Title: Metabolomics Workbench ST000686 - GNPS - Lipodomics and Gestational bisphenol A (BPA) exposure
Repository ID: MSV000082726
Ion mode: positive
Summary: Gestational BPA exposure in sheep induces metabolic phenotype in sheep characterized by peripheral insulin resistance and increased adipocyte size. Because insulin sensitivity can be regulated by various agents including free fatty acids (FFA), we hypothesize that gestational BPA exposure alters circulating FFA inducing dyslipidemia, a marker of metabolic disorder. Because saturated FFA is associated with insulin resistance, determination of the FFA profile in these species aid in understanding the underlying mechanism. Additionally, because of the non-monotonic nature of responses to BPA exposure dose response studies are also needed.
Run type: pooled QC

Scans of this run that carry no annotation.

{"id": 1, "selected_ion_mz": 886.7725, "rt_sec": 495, "masses": [86.0975, 198.0884, 579.5328, 594.6092, 624.6235, 703.5684, 742.5507, 748.6080, 764.5870, 807.7012, 815.6984, 823.6702, 824.6859, 826.5752, 826.6786, 827.5530, 886.7700], "heights": [0.034, 0.023, 0.009, 0.008, 0.030, 0.008, 0.013, 0.043, 0.006, 0.018, 0.024, 0.020, 0.011, 0.027, 0.029, 0.027, 1.000]}

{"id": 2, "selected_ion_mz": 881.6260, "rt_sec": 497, "masses": [640.5970, 764.5889, 796.6072, 820.9900, 821.5477, 823.6636, 878.8049, 881.6212], "heights": [0.060, 0.181, 0.007, 0.006, 0.008, 0.559, 0.008, 1.000]}

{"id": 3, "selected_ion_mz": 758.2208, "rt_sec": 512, "masses": [147.0643, 184.0717, 207.0309, 221.0826, 225.0417, 266.9980, 281.0493, 295.1011, 299.0596, 326.9635, 341.0165, 355.0682, 359.0271, 369.1208, 415.0348, 429.0857, 503.1049, 758.2199], "heights": [0.020, 0.033, 0.014, 0.038, 0.006, 0.009, 0.184, 0.012, 0.037, 0.013, 0.083, 0.063, 0.019, 0.008, 0.065, 0.097, 0.161, 1.000]}

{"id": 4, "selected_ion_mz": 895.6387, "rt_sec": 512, "masses": [281.0490, 359.0286, 654.6138, 778.6030, 810.5876, 837.6781, 895.6375], "heights": [0.010, 0.010, 0.062, 0.176, 0.036, 0.666, 1.000]}

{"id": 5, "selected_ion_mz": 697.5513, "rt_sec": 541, "masses": [215.1757, 299.1975, 317.2095, 318.2093, 325.3095, 326.3135, 329.2068, 369.3502, 370.3539, 661.6701, 679.6774, 686.5534, 686.6382, 697.5509], "heights": [0.011, 0.017, 0.016, 0.009, 0.005, 0.008, 0.047, 0.059, 0.028, 0.012, 0.078, 0.084, 0.010, 1.000]}

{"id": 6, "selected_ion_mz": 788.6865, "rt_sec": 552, "masses": [100.1116, 184.0718, 185.0743, 359.1914, 687.5642, 786.0715, 788.6807], "heights": [0.060, 1.000, 0.021, 0.022, 0.209, 0.044, 0.531]}

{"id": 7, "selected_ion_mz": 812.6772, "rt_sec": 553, "masses": [184.0713, 185.0762, 343.2204, 508.5005, 607.5596, 629.5439, 687.5537, 711.5667, 753.5312], "heights": [0.768, 0.095, 0.055, 0.033, 0.053, 0.098, 0.038, 1.000, 0.142]}

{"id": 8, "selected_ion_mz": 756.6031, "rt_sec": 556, "masses": [184.0713, 337.2401, 355.2506, 360.3512, 397.2910, 416.3091, 636.5341, 696.5833, 714.5977, 756.6053], "heights": [0.011, 0.188, 0.053, 0.006, 0.025, 0.013, 0.008, 0.325, 0.014, 1.000]}

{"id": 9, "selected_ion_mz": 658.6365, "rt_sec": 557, "masses": [360.3517, 638.5519, 640.6265, 658.6463], "heights": [0.185, 0.015, 1.000, 0.436]}

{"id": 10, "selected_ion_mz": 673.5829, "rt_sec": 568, "masses": [135.1152, 147.1171, 193.1922, 285.2394, 287.2528, 305.2045, 305.2646, 369.3497, 495.2637, 638.4737, 641.5869, 641.6176, 655.6381, 655.7184], "heights": [0.064, 0.075, 0.038, 0.131, 0.220, 0.081, 0.665, 1.000, 0.078, 0.044, 0.074, 0.059, 0.353, 0.060]}

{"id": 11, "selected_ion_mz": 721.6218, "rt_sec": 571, "masses": [59.0622, 184.0721, 397.2730, 451.2176, 469.1943, 579.5333, 580.5353, 595.3350, 606.5516, 629.6172, 661.5526, 719.2925, 721.6178], "heights": [0.063, 0.024, 0.077, 0.090, 0.025, 0.008, 0.179, 0.054, 0.009, 0.010, 0.015, 0.011, 1.000]}

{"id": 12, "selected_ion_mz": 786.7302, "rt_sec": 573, "masses": [184.0723, 786.7264], "heights": [0.614, 1.000]}

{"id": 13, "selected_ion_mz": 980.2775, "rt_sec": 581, "masses": [207.0308, 221.0822, 239.0931, 281.0495, 295.1021, 299.0598, 341.0157, 355.0690, 369.1230, 415.0384, 429.0871, 475.0056, 503.1059, 563.0756, 920.5574, 963.2574, 973.7849, 980.2761], "heights": [0.010, 0.029, 0.008, 0.066, 0.016, 0.013, 0.036, 0.087, 0.014, 0.019, 0.127, 0.007, 0.111, 0.008, 0.010, 0.013, 0.028, 1.000]}

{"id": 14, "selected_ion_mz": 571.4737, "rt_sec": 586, "masses": [67.0554, 79.0583, 95.0871, 97.1044, 119.0859, 121.0995, 123.1154, 149.1339, 159.1151, 301.1405, 311.2550, 413.2664, 493.8828, 511.1210, 511.3170, 511.8456, 553.8152, 571.4697], "heights": [0.009, 0.012, 0.011, 0.008, 0.012, 0.015, 0.008, 0.015, 0.006, 0.016, 0.014, 0.069, 0.007, 0.013, 0.011, 0.007, 0.015, 1.000]}

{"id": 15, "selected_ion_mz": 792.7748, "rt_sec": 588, "masses": [493.4233, 508.5051, 519.4387, 521.4559, 522.5194, 526.5247, 535.4680, 536.5391, 540.5262, 547.4680, 549.4906, 554.5476, 575.4991, 733.5227, 733.5705, 774.7650, 783.6228, 792.7780], "heights": [0.085, 0.306, 0.056, 0.096, 0.149, 0.057, 0.034, 0.111, 0.035, 0.035, 0.076, 0.048, 0.059, 0.037, 0.037, 0.210, 0.035, 1.000]}

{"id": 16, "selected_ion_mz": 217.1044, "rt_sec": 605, "masses": [55.0553, 98.9747, 135.0011, 155.0669, 156.9274, 156.9725, 157.0155, 157.1323, 173.0745, 217.1033], "heights": [0.031, 0.336, 0.024, 0.065, 0.013, 0.026, 0.119, 0.059, 0.080, 1.000]}

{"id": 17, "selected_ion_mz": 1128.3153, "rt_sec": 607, "masses": [207.0290, 221.0827, 239.0927, 281.0502, 295.1009, 299.0602, 341.0172, 355.0690, 369.1185, 415.0367, 429.0873, 503.1054, 577.1224, 651.1428, 1095.2687, 1111.2843, 1128.3129], "heights": [0.006, 0.028, 0.005, 0.028, 0.014, 0.008, 0.016, 0.101, 0.011, 0.011, 0.121, 0.037, 0.010, 0.008, 0.005, 0.022, 1.000]}

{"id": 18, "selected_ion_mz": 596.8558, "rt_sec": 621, "masses": [81.0706, 119.0828, 133.0945, 267.2129, 313.2683, 339.2978, 454.9635, 596.8568], "heights": [0.006, 0.007, 0.015, 0.005, 0.006, 0.024, 0.014, 1.000]}

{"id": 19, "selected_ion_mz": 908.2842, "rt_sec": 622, "masses": [287.2350, 313.2514, 577.5211, 578.5198, 587.5052, 589.5150, 591.5299, 599.5079, 603.5342, 604.5378, 614.8958, 619.8954, 625.5172, 626.5223, 652.5370, 890.7670, 905.9319, 908.2932], "heights": [0.131, 0.123, 0.120, 0.143, 0.081, 0.088, 0.098, 0.096, 0.156, 0.150, 0.123, 0.098, 0.170, 0.169, 0.183, 0.139, 0.107, 1.000]}

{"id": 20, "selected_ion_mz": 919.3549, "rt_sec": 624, "masses": [612.8860, 613.8907, 614.8940, 615.8992, 916.3813, 919.3479], "heights": [0.070, 0.552, 0.731, 0.120, 0.016, 1.000]}

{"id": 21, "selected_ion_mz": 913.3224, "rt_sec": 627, "masses": [591.5286, 592.5334, 604.5353, 607.8502, 608.8559, 609.8627, 610.8689, 611.8748, 612.8807, 613.8873, 614.5177, 614.8910, 626.5169, 896.7722, 910.3611, 913.3159], "heights": [0.017, 0.026, 0.005, 0.025, 0.304, 0.342, 0.302, 0.192, 0.114, 0.050, 0.008, 0.007, 0.011, 0.015, 0.005, 1.000]}

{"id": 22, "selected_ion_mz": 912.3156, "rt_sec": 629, "masses": [287.2345, 565.5154, 589.5138, 591.5319, 603.5328, 607.8506, 608.8569, 609.8643, 610.8713, 611.4987, 611.8758, 612.8817, 613.5164, 625.5154, 627.5302, 895.7719, 905.7530, 912.3118], "heights": [0.024, 0.047, 0.026, 0.241, 0.032, 0.269, 0.227, 0.238, 0.173, 0.029, 0.120, 0.082, 0.067, 0.089, 0.026, 0.071, 0.157, 1.000]}

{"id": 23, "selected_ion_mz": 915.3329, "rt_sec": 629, "masses": [609.8651, 610.8712, 611.8777, 612.8832, 613.8896, 614.8934, 898.7831, 915.3314], "heights": [0.041, 0.373, 0.431, 0.238, 0.086, 0.012, 0.005, 1.000]}

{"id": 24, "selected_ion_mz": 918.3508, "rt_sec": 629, "masses": [611.8790, 612.8828, 613.8895, 614.8939, 918.3464], "heights": [0.016, 0.119, 0.946, 0.116, 1.000]}

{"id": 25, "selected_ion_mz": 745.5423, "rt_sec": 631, "masses": [121.1001, 125.1410, 135.1178, 149.1308, 161.1311, 184.0724, 201.1662, 233.2260, 243.2129, 257.2282, 317.1778, 335.1858, 369.3513, 377.2006, 704.6033, 727.6234, 727.7263, 745.5406], "heights": [0.012, 0.013, 0.021, 0.012, 0.017, 0.034, 0.011, 0.012, 0.014, 0.012, 0.387, 0.023, 0.209, 0.048, 0.013, 0.010, 0.019, 1.000]}

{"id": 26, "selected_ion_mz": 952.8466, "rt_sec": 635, "masses": [295.2408, 313.2516, 339.2894, 341.3037, 603.5333, 605.5492, 607.5628, 623.4996, 631.5609, 651.5334, 653.5485, 655.5652, 679.5613, 917.8020, 919.7775, 935.8051], "heights": [0.052, 0.160, 0.058, 0.054, 0.207, 1.000, 0.139, 0.036, 0.041, 0.868, 0.995, 0.052, 0.051, 0.057, 0.042, 0.718]}

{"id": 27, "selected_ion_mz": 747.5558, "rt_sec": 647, "masses": [135.1158, 147.1157, 161.1317, 175.1474, 184.0724, 185.0758, 243.2099, 247.2392, 257.2209, 319.1930, 337.2043, 369.3494, 379.2164, 687.6940, 715.7429, 730.7614, 745.1708, 747.5609], "heights": [0.015, 0.024, 0.024, 0.020, 0.045, 0.009, 0.020, 0.014, 0.011, 0.280, 0.051, 0.302, 0.122, 0.026, 0.011, 0.009, 0.012, 1.000]}

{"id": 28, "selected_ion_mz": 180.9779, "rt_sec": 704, "masses": [54.9878, 56.9644, 61.0669, 98.8950, 98.9751, 103.1125, 116.9868, 121.0273, 121.1216, 123.0810, 131.9637, 135.1014, 138.9722, 139.9202, 139.9706, 140.0043, 150.9827, 180.9779], "heights": [0.106, 0.058, 0.223, 0.040, 1.000, 0.094, 0.057, 0.099, 0.383, 0.151, 0.061, 0.062, 0.063, 0.173, 0.059, 0.326, 0.065, 0.321]}

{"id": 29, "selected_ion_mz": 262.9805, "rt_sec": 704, "masses": [82.9992, 101.0094, 101.9501, 104.9924, 132.1375, 142.9750, 143.0179, 143.0535, 161.0632, 162.0074, 180.0214, 180.9773, 203.0363, 203.0764, 203.1113, 222.0442, 235.0881, 262.9797], "heights": [0.049, 0.163, 0.145, 0.636, 0.280, 0.128, 0.107, 0.193, 0.079, 0.126, 0.066, 0.097, 0.079, 0.092, 0.178, 0.043, 0.064, 1.000]}

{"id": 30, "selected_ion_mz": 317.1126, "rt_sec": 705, "masses": [80.9487, 88.1113, 98.9763, 102.1344, 128.9515, 162.9369, 183.0081, 196.9667, 214.9629, 235.0989, 238.8749, 256.8811, 256.9631, 257.1526, 274.9749, 275.1599, 299.1579, 317.1138], "heights": [0.048, 0.028, 0.069, 0.027, 0.039, 0.025, 0.027, 0.037, 0.029, 0.041, 0.020, 0.021, 0.366, 0.043, 0.099, 0.044, 0.077, 1.000]}

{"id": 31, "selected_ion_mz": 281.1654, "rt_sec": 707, "masses": [57.0713, 80.9476, 98.9750, 100.9768, 121.0281, 122.0314, 123.0332, 149.0222, 150.0257, 151.0275, 160.9948, 161.0336, 180.9774, 205.0840, 206.0884, 207.0908, 221.0880, 281.1639], "heights": [0.013, 0.011, 0.011, 0.013, 0.043, 0.047, 0.034, 0.585, 0.831, 1.000, 0.016, 0.018, 0.013, 0.036, 0.067, 0.131, 0.015, 0.120]}

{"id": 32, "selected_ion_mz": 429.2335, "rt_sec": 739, "masses": [88.1127, 149.0931, 163.1096, 165.0900, 177.0887, 187.1111, 191.1042, 205.1225, 219.1372, 264.9901, 309.2797, 310.2811, 331.2663, 346.9876, 371.1603, 383.3286, 411.3607, 429.2387], "heights": [0.023, 0.019, 0.033, 0.293, 0.032, 0.015, 0.015, 0.034, 0.024, 0.026, 0.026, 0.022, 0.016, 0.020, 0.114, 0.024, 0.038, 1.000]}
